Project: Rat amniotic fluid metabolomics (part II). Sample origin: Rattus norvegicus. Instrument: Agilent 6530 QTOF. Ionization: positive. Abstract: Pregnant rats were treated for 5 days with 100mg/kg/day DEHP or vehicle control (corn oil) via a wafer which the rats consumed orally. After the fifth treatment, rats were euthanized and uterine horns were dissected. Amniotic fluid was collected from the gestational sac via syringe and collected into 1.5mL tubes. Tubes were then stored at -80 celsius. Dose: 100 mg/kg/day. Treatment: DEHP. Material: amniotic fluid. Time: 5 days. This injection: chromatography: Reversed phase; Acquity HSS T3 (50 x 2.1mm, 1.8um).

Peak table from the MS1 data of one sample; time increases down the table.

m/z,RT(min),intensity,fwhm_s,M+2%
199.130,9.89,3.1e3,5,-
168.984,9.89,1.8e3,14,-
144.987,9.91,2.0e3,9,-
523.138,9.94,2.2e3,7,-
244.086,9.95,1.9e3,7,-
116.070,9.97,1.8e3,101,-
475.327,9.98,6.1e3,6,-
173.978,10.03,1.8e3,40,-
163.133,10.05,3.4e3,5,-
123.057,10.08,3.0e3,6,-
230.145,10.09,4.2e3,6,-
525.289,10.11,2.9e3,4,-
197.082,10.11,2.7e3,4,-
186.993,10.12,1.8e3,7,-
151.037,10.13,2.3e3,30,-
144.985,10.13,2.1e3,28,-
923.013,10.16,1.9e3,67,-
207.160,10.22,8.2e3,5,-
123.058,10.22,3.7e3,6,-
131.107,10.22,3.6e3,5,-
73.066,10.22,2.1e3,5,-
291.112,10.23,5.0e3,5,-
136.039,10.23,1.8e3,5,-
168.985,10.26,2.3e3,36,-
127.985,10.28,3.5e3,123,-
186.990,10.31,2.0e3,5,-
222.960,10.33,2.3e3,52,-
136.042,10.35,1.8e3,13,-
207.160,10.37,6.3e3,5,-
291.113,10.37,4.3e3,4,-
123.058,10.37,2.9e3,3,-
73.066,10.37,2.4e3,5,-
131.107,10.38,3.3e3,5,-
190.087,10.41,3.2e3,5,-
151.040,10.42,2.2e3,4,-
170.990,10.48,2.0e3,38,-
73.066,10.48,2.0e3,5,-
123.057,10.48,2.4e3,5,-
143.997,10.50,4.7e3,132,-
213.159,10.53,1.9e3,5,-
186.990,10.56,2.0e3,3,-
179.106,10.64,4.5e3,5,-
295.050,10.64,3.0e3,5,-
211.098,10.65,6.5e3,6,-
222.959,10.65,2.1e3,51,-
145.540,10.66,2.7e3,5,-
285.096,10.67,5.8e3,4,-
569.317,10.68,2.2e3,5,-
247.096,10.69,3.3e3,4,-
223.131,10.69,2.1e3,12,-
142.965,10.70,4.6e3,5,-
168.984,10.70,2.1e3,8,-
136.041,10.74,2.1e3,30,-
134.547,10.76,4.4e3,6,-
268.086,10.76,3.1e3,5,-
227.062,10.76,3.1e3,5,-
185.117,10.76,2.8e3,5,-
125.542,10.76,2.2e3,2,-
171.102,10.77,5.6e3,5,-
143.999,10.77,4.1e3,4,-
144.984,10.80,1.8e3,7,-
143.033,10.83,2.3e3,38,-
151.037,10.84,2.1e3,36,-
140.993,10.89,2.0e3,4,-
173.978,10.93,1.9e3,26,-
136.038,10.97,1.8e3,3,-
170.991,11.02,1.9e3,6,-
184.992,11.04,4.4e3,75,-
209.097,11.06,3.0e3,5,-
237.112,11.09,2.1e3,6,-
227.126,11.09,4.2e3,9,-
195.103,11.09,3.3e3,6,-
158.008,11.10,5.3e3,484,-
144.985,11.11,2.2e3,35,-
155.108,11.11,1.9e3,6,-
151.037,11.14,2.3e3,33,-
137.524,11.14,2.0e3,5,-
163.039,11.15,6.6e3,6,-
139.966,11.17,2.4e3,18,-
136.041,11.17,1.8e3,13,-
170.992,11.18,1.9e3,5,-
168.985,11.19,2.3e3,23,-
149.003,11.21,2.7e3,289,-
186.994,11.29,2.2e3,14,-
139.969,11.30,1.8e3,4,-
170.989,11.31,2.1e3,29,-
229.142,11.33,4.6e3,5,-
186.991,11.36,2.5e3,8,-
186.994,11.44,2.3e3,15,-
139.968,11.49,1.9e3,8,-
136.041,11.49,1.8e3,13,-
145.956,11.50,2.0e3,83,-
139.966,11.52,1.9e3,17,-
310.202,11.53,3.8e3,5,-
588.409,11.53,3.0e3,5,-
211.096,11.55,2.8e3,6,-
333.147,11.59,2.0e3,7,-
140.993,11.61,2.1e3,34,-
168.985,11.64,2.6e3,35,-
186.990,11.65,2.4e3,8,-
